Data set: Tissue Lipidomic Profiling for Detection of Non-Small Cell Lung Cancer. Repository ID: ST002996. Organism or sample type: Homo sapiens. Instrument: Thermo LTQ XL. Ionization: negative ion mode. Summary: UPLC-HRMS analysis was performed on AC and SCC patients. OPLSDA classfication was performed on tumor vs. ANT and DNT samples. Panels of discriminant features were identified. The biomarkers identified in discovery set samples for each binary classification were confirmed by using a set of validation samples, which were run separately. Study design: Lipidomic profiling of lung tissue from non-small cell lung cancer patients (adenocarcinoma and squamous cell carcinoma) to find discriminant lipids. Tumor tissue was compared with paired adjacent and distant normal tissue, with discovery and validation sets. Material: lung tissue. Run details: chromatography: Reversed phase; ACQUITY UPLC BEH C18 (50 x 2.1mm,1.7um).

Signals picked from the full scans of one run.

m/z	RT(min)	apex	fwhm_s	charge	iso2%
688.3822	1.53	1.0e6	19	1	-
293.1768	1.53	1.0e6	15	-	-
859.4936	1.53	1.0e6	23	-	-
698.4021	1.53	1.0e6	13	1	-
716.4132	1.53	9.9e5	15	1	-
744.4083	1.53	9.9e5	13	1	-
832.4601	1.53	9.9e5	17	-	-
947.5116	1.53	9.8e5	17	1	-
815.4709	1.53	9.7e5	7	-	-
835.4935	1.53	9.5e5	13	-	-
876.4857	1.53	9.4e5	19	1	-
929.5012	1.53	8.9e5	13	1	-
849.4901	1.53	8.9e5	15	1	-
856.4599	1.53	8.4e5	15	-	-
656.3569	1.53	8.0e5	11	-	-
833.4810	1.53	7.9e5	11	-	-
313.2379	1.53	7.8e5	9	-	-
780.4429	1.53	7.7e5	12	-	-
822.4548	1.53	7.5e5	15	-	-
626.3462	1.53	7.5e5	13	1	-
696.3861	1.53	7.0e5	13	-	-
652.3591	1.53	7.0e5	13	1	-
746.4234	1.53	6.8e5	41	-	-
132.0287	1.53	6.6e5	15	-	-
602.3820	1.53	6.6e5	9	-	-
590.3818	1.53	6.5e5	11	-	-
867.5021	1.53	6.5e5	15	-	-
480.3085	1.57	4.7e7	12	1	5
610.3504	1.57	4.5e6	9	1	-
826.4863	1.57	4.3e6	19	1	-
802.4873	1.57	2.9e6	20	-	-
798.4549	1.57	2.9e6	14	1	-
816.4660	1.57	2.9e6	17	-	-
824.4706	1.57	2.6e6	17	1	-
626.3818	1.57	2.2e6	12	1	-
684.3867	1.57	2.0e6	13	1	-
618.3767	1.57	1.8e6	14	1	-
654.3764	1.57	1.8e6	14	1	-
658.4075	1.57	1.4e6	13	1	-
674.4025	1.57	1.3e6	15	1	-
640.3607	1.57	1.3e6	15	1	-
700.4176	1.57	1.2e6	14	1	-
662.4027	1.57	1.1e6	15	1	-
656.3916	1.57	1.1e6	15	1	-
644.3922	1.57	1.1e6	24	1	-
888.5240	1.57	1.0e6	25	1	-
614.3815	1.57	9.9e5	14	1	-
506.3248	1.57	9.8e5	13	1	-
676.4181	1.57	9.4e5	14	1	-
664.4201	1.57	9.4e5	12	-	-
285.2428	1.57	8.9e5	12	-	-
714.3975	1.57	8.9e5	13	-	-
868.4973	1.57	8.8e5	17	1	-
682.4071	1.57	8.8e5	18	1	-
606.3770	1.57	8.6e5	24	-	-
145.9981	1.57	7.8e5	106	-	-
632.3928	1.57	7.7e5	15	-	-
598.3495	1.57	7.1e5	14	-	-
195.0498	1.57	6.5e5	13	-	-
800.4707	1.60	5.2e6	17	1	-
578.3454	1.60	4.8e6	12	1	-
819.5037	1.60	3.9e6	14	1	20
560.3347	1.60	3.5e6	15	1	-
784.4752	1.60	2.4e6	16	1	-
782.4596	1.60	2.1e6	18	1	-
628.3609	1.60	1.9e6	14	1	-
668.3919	1.60	1.9e6	14	1	-
808.4754	1.60	1.6e6	18	1	-
981.5172	1.60	1.5e6	19	1	25
963.5072	1.60	1.3e6	19	1	-
614.3458	1.60	1.2e6	13	1	-
118.0030	1.60	1.0e6	253	-	-
628.3967	1.60	9.7e5	9	-	-
712.4173	1.60	9.0e5	12	-	-
965.5212	1.60	8.6e5	21	1	-
852.5042	1.60	8.5e5	17	1	-
775.4762	1.60	8.2e5	11	1	-
665.4026	1.60	8.1e5	12	-	-
133.9980	1.60	8.0e5	47	-	-
793.4856	1.60	7.9e5	18	-	-
851.5074	1.60	7.8e5	17	-	-
806.4582	1.60	7.2e5	14	1	-
339.1993	1.60	7.1e5	15	-	-
777.4910	1.60	6.9e5	14	1	-
511.3627	1.60	6.6e5	11	-	-
463.3420	1.60	6.5e5	14	-	-
856.4973	1.60	6.5e5	17	-	-
803.5081	1.62	2.8e6	16	1	28
435.2872	1.62	2.3e6	8	-	-
636.3653	1.62	1.4e6	8	1	-
403.2609	1.66	1.9e6	7	1	-
597.3915	1.66	7.5e5	10	-	-
801.4939	1.69	2.3e6	10	-	-
437.3028	1.69	1.8e6	6	1	-
640.3973	1.73	1.0e6	12	1	-
872.5282	1.76	1.3e6	27	1	-
554.3816	1.76	6.8e5	12	1	-
464.3136	1.78	1.7e7	14	1	-
890.5406	1.78	8.0e5	51	1	-
874.5432	1.82	8.3e5	50	-	-
466.3308	1.89	1.4e6	14	1	-
590.3819	1.94	6.7e5	17	1	-
564.3720	2.01	6.8e5	13	-	-
112.9839	2.05	2.7e6	23	-	-
949.5272	2.05	1.1e6	29	-	-
931.5175	2.07	1.8e6	14	1	-
463.3420	2.07	1.5e6	10	1	-
819.5029	2.07	9.6e5	9	1	-
628.3975	2.07	8.5e5	11	1	-
299.2585	2.07	7.6e5	20	-	-
824.4706	2.07	6.8e5	12	-	-
828.5021	2.11	3.7e6	12	1	-
786.4915	2.11	3.4e6	12	1	-
812.5068	2.11	3.2e6	10	1	-
846.5122	2.11	2.7e6	20	1	22
810.4914	2.11	2.7e6	10	1	-
801.4929	2.11	2.2e6	10	-	-
124.9977	2.11	1.9e6	20	1	-
794.4960	2.11	1.8e6	26	-	-
862.5074	2.11	1.7e6	32	1	22
491.3190	2.11	1.5e6	9	1	-
808.4755	2.11	1.3e6	8	-	-
777.4907	2.11	9.4e5	12	-	-
782.4603	2.11	9.1e5	10	-	-
650.3818	2.11	9.0e5	7	1	-
775.4745	2.11	8.7e5	9	1	-
792.4801	2.11	8.5e5	11	1	-
265.1472	2.11	8.4e5	18	1	-
640.3975	2.11	8.0e5	8	-	-
856.4963	2.11	7.5e5	12	1	-
856.5331	2.11	6.8e5	56	1	-
768.4808	2.12	5.5e6	7	1	-
770.4954	2.12	2.1e6	9	-	-
830.5171	2.12	2.0e6	29	-	-
626.3819	2.12	1.8e6	8	1	-
652.3975	2.12	1.6e6	8	1	23
854.5177	2.12	9.2e5	14	1	-
852.5043	2.12	6.5e5	10	-	-
850.5450	2.14	1.6e6	23	1	14
465.3034	2.18	1.3e8	12	1	4
505.3344	2.18	1.7e6	11	1	-
465.2691	2.21	8.4e5	11	1	-
876.5597	2.21	7.6e5	29	1	-
465.2760	2.21	7.3e5	9	-	-
795.5000	2.23	8.1e5	26	-	-
834.5485	2.25	1.8e6	28	1	14
787.5099	2.25	8.0e5	14	-	-
788.5089	2.27	1.1e6	23	1	-
133.9980	2.27	6.9e5	13	1	-
803.5072	2.29	3.4e6	20	1	17
785.4978	2.29	8.2e5	14	-	-
860.5628	2.33	9.4e5	25	-	-
832.5333	2.39	2.4e6	26	1	-
772.5113	2.46	8.2e5	35	1	-
112.9839	2.48	2.5e6	23	-	-
858.5488	2.48	1.3e6	32	1	-
900.5607	2.57	6.6e5	17	1	-
591.3893	2.71	6.4e5	15	1	10
443.2465	2.80	4.4e6	12	1	8
112.9839	2.82	2.5e6	26	-	-
124.9977	3.00	2.1e6	21	-	-
447.3470	3.02	1.5e6	10	1	-
509.3292	3.02	7.7e5	13	1	-
768.4808	3.04	1.5e6	20	1	-
465.3032	3.05	1.5e7	12	1	4
778.5014	3.05	3.7e6	10	1	-
812.5072	3.05	3.1e6	15	1	-
794.4962	3.05	2.5e6	13	1	-
752.4855	3.05	2.2e6	10	1	-
493.3344	3.05	2.0e6	9	1	-
507.3499	3.05	1.9e6	9	1	4
803.5067	3.05	1.6e6	14	1	-
838.5229	3.05	1.0e6	14	1	-
265.1472	3.05	9.8e5	15	1	-
846.5123	3.05	8.1e5	13	1	17
814.5225	3.07	5.7e6	15	1	-
780.5168	3.07	4.7e6	17	1	-
830.5173	3.07	2.7e6	13	1	-
770.4960	3.07	2.5e6	13	1	-
828.5022	3.07	2.1e6	13	1	-
805.5218	3.07	1.9e6	20	1	22
787.5136	3.07	1.8e6	15	1	-
810.4915	3.07	1.4e6	13	1	-
654.4130	3.07	8.6e5	12	1	18
785.4960	3.07	8.3e5	15	-	-
856.5330	3.07	7.7e5	17	1	-
293.1749	3.07	7.6e5	18	1	-
796.5121	3.09	1.1e7	13	1	-
754.5015	3.09	6.6e6	13	1	20
798.5264	3.09	4.3e6	14	1	22
815.4852	3.09	1.5e6	14	1	19
786.4925	3.09	1.3e6	17	-	-
822.5270	3.09	1.0e6	16	1	-
824.5427	3.09	9.8e5	14	1	-
126.9034	3.09	9.3e5	10	-	-
790.5264	3.09	9.0e5	20	1	30
133.9980	3.09	7.6e5	8	-	-
139.0054	3.09	6.7e5	7	-	-
878.5760	3.09	6.5e5	25	1	-
490.3560	3.11	1.6e6	9	1	-
840.5380	3.11	1.1e6	20	1	-
605.4046	3.11	9.1e5	8	1	-
834.5495	3.13	2.3e6	25	1	-
112.9839	3.15	4.3e6	31	1	-
816.5364	3.15	1.7e6	32	1	-
124.9977	3.21	3.0e6	21	1	-
791.4859	3.25	2.0e6	10	1	-
865.5014	3.27	1.4e6	9	1	18
818.5542	3.29	9.6e5	31	1	-
767.4855	3.36	1.7e6	20	-	-
860.5644	3.38	2.1e6	24	1	-
772.5120	3.38	1.4e6	23	1	-
841.5015	3.46	1.7e6	12	1	-
917.5380	3.46	1.0e6	17	1	16
842.5537	3.48	1.1e6	44	1	-
474.3611	3.50	8.7e5	9	1	-
817.5014	3.62	5.7e6	15	1	-
736.4906	3.69	1.3e6	8	1	-
738.5064	3.69	1.3e6	25	1	-
381.3365	3.73	6.6e5	10	1	-
762.5065	3.75	9.1e5	13	1	-
793.5013	3.79	9.4e6	15	1	-
743.4854	3.83	1.5e6	22	1	13
446.3754	3.83	9.5e5	5	1	-
867.5168	3.85	7.4e5	13	-	-
846.5843	3.93	8.2e5	24	1	12
862.5799	3.97	2.1e6	18	1	-
905.5169	3.97	1.0e6	11	1	16
769.5017	3.98	2.0e7	16	1	13
844.5690	3.98	9.2e5	18	1	-
843.5170	4.00	1.7e6	13	1	-
886.5800	4.04	7.0e5	24	1	-
112.9839	4.06	1.7e6	24	-	-
881.5170	4.18	1.5e6	18	-	-
819.5171	4.24	9.5e6	19	1	-
857.5167	4.36	1.4e6	20	1	14
845.5326	4.36	1.0e6	18	1	17
719.5335	4.40	6.7e6	13	1	11
112.9839	4.42	1.6e6	6	-	-
821.5315	4.44	2.9e6	16	1	15
722.4965	4.44	1.9e6	11	1	11
795.5168	4.50	1.5e7	14	1	-
745.5493	4.53	1.1e7	13	1	12
799.5308	4.55	1.2e6	13	-	-
874.5583	4.59	1.1e6	14	1	17
749.5153	4.65	8.3e5	18	1	6
1151.7038	4.71	1.1e6	11	1	28
112.9839	4.75	1.2e6	11	-	-
126.9689	4.81	6.9e5	229	-	-
771.5175	4.90	5.6e8	13	1	13
871.5477	4.90	3.6e6	10	1	-
778.5130	4.90	2.8e6	13	1	-
192.8809	4.90	1.4e6	13	-	-
126.9692	4.90	1.3e6	6	-	-
145.9982	4.90	1.2e6	10	-	-
844.5189	4.90	8.2e5	18	-	-
861.5628	4.90	7.8e5	9	-	-
745.5011	4.92	7.3e7	13	1	13
795.5162	4.92	6.6e7	15	1	-
819.5160	4.92	3.4e7	10	1	-
793.5000	4.92	3.0e7	11	1	-
881.5166	4.92	1.6e7	9	1	-
743.4848	4.92	6.4e6	14	1	-
850.5582	4.92	6.2e6	14	1	17
231.9307	4.92	3.7e6	9	-	-
757.5014	4.92	2.7e6	7	-	-
383.3521	4.92	2.3e6	8	1	-
808.5473	4.92	1.8e6	9	-	-
901.5421	4.92	1.8e6	11	1	-
790.5377	4.92	1.4e6	11	1	-
831.5000	4.92	1.2e6	15	-	-
706.4658	4.92	9.4e5	13	-	-
124.9978	4.92	9.2e5	14	-	-
917.5382	4.92	8.3e5	13	-	-
767.4856	4.92	8.2e5	16	-	-
816.5185	4.92	8.2e5	7	-	-
752.5226	4.92	8.0e5	8	-	-
933.5460	4.92	7.2e5	11	-	-
857.5172	4.94	4.1e8	11	1	15
821.5321	4.94	1.5e8	15	1	15
797.5316	4.94	6.2e7	16	1	14
807.5006	4.94	1.5e7	11	-	-
782.5321	4.94	1.3e7	8	1	20
736.4910	4.94	8.0e6	7	1	-
764.5214	4.94	7.9e6	7	1	-
766.5376	4.94	7.4e6	8	1	10
786.5064	4.94	5.9e6	7	1	22
907.5316	4.94	5.7e6	10	1	-
738.5062	4.94	4.8e6	8	1	21
780.5176	4.94	4.1e6	7	1	-
806.4954	4.94	4.0e6	10	-	-
832.5106	4.94	3.2e6	10	-	-
690.5059	4.94	3.0e6	10	1	-
845.5313	4.94	2.6e6	15	1	-
112.9840	4.94	2.3e6	13	-	-
792.5525	4.94	2.0e6	8	-	-
810.5642	4.94	2.0e6	7	-	-
710.4744	4.94	1.8e6	6	1	-
557.4563	4.94	1.8e6	9	1	-
206.9715	4.94	1.7e6	7	-	-
806.5323	4.94	1.4e6	7	-	-
772.4460	4.94	1.3e6	13	-	-
758.5334	4.94	1.2e6	7	-	-
858.4345	4.94	1.1e6	11	-	-
756.5158	4.94	1.0e6	7	-	-
214.3809	4.94	9.9e5	10	-	-
265.1473	4.94	9.7e5	18	-	-
756.4801	4.94	9.2e5	10	-	-
905.5160	4.94	8.8e5	10	-	-
768.4858	4.94	8.1e5	10	-	-
717.4709	4.94	7.9e5	13	1	-
677.5505	4.94	7.3e5	15	-	-
899.5297	4.94	7.0e5	6	-	-
731.4836	4.94	6.8e5	11	-	-
762.5063	4.96	2.6e6	8	1	-
733.5026	4.96	2.2e6	16	1	-
754.5018	4.96	1.6e6	8	1	-
559.4717	4.96	7.5e5	11	-	-
733.5480	4.98	3.3e6	7	1	-
843.5173	4.98	1.1e6	11	-	-
181.0143	4.98	8.2e5	31	-	-
157.9983	4.98	7.1e5	18	-	-
808.5071	5.00	7.0e6	17	-	-
792.5166	5.00	5.0e6	11	-	-
874.5648	5.00	9.7e5	14	-	-
869.5310	5.00	9.0e5	16	-	-
883.5327	5.02	2.5e8	10	1	17
732.4808	5.02	2.0e6	13	-	-
693.4697	5.04	2.1e7	9	1	10
782.4960	5.04	1.1e7	10	1	10
149.9929	5.04	4.2e6	52	-	-
759.5163	5.06	8.0e6	18	-	-
909.5478	5.06	6.8e6	16	1	15
847.5483	5.06	2.8e6	19	1	16
873.5605	5.06	1.8e6	14	-	-
187.9406	5.06	1.4e6	37	-	-
126.9034	5.06	1.1e6	22	-	-
178.9765	5.06	8.5e5	15	-	-
826.5592	5.08	7.7e6	17	1	15
818.5322	5.08	4.2e6	9	-	-
809.5094	5.08	2.1e6	18	-	-
800.5217	5.09	4.1e6	8	1	18
133.9981	5.09	1.0e6	32	-	-
760.5199	5.11	3.6e6	18	1	-
118.0031	5.11	1.8e6	54	-	-
121.0027	5.11	9.0e5	39	-	-
769.5010	5.15	5.5e7	9	1	-
833.5169	5.15	4.8e7	13	1	16
719.4855	5.15	3.8e7	9	1	12
762.5048	5.19	1.7e6	20	-	-
768.5168	5.19	1.5e6	9	-	-
785.5323	5.19	1.1e6	12	1	-
861.5381	5.21	3.9e6	15	1	4
191.0184	5.21	1.5e6	34	-	-
148.9978	5.25	8.1e5	56	-	-
677.5503	5.29	7.1e5	16	-	-
794.5345	5.31	8.9e5	13	-	-
800.5444	5.36	4.2e6	19	1	-
758.4963	5.36	2.5e6	21	-	-
763.5595	5.36	7.7e5	17	1	-
722.5046	5.40	1.0e6	40	1	-
112.9839	5.42	8.8e5	11	-	-
850.5588	5.48	5.1e6	15	1	27
776.5213	5.50	3.9e6	19	1	15
738.5066	5.52	1.7e6	20	1	13
876.5741	5.56	6.6e5	15	1	-
112.9839	5.58	9.3e5	9	-	-
802.5373	5.62	1.6e6	21	-	-
145.9980	5.64	6.8e5	19	-	-
554.4775	5.67	2.5e6	12	1	8
803.5404	5.69	9.8e5	21	1	9
750.5286	5.75	1.5e7	15	1	12
871.5309	5.75	1.5e6	13	1	15
747.5649	5.77	8.7e7	16	1	12
747.5162	5.77	2.5e7	19	1	13
784.5116	5.77	2.3e6	29	1	-
687.5417	5.77	2.1e6	15	1	14
869.5529	5.79	8.4e5	14	1	-
764.5216	5.83	2.3e6	16	1	25
773.5331	5.87	9.2e7	22	1	13
580.4934	5.87	6.9e6	16	1	10
797.5320	5.87	5.1e6	19	1	-
799.5467	5.87	3.1e6	17	-	-
648.4807	5.89	2.2e6	17	1	12
906.6143	5.89	1.3e6	17	1	19
112.9838	5.89	1.2e6	12	-	-
790.5374	5.89	1.1e6	16	1	23
733.5019	5.89	8.0e5	13	1	-
826.5590	5.91	4.2e7	16	1	-
762.5061	5.91	2.9e6	17	1	-
124.9976	5.95	1.2e6	28	-	-
720.4954	5.97	1.9e6	16	-	-
788.5213	5.97	1.2e6	14	1	-
852.5743	5.99	1.0e7	14	1	16
909.5481	6.00	1.6e6	13	1	-
776.5441	6.02	2.1e7	21	1	13
145.9980	6.02	9.1e5	9	-	-
834.5274	6.18	1.3e7	14	-	-
878.5900	6.18	6.6e5	20	-	-
802.5598	6.20	7.8e7	20	1	14
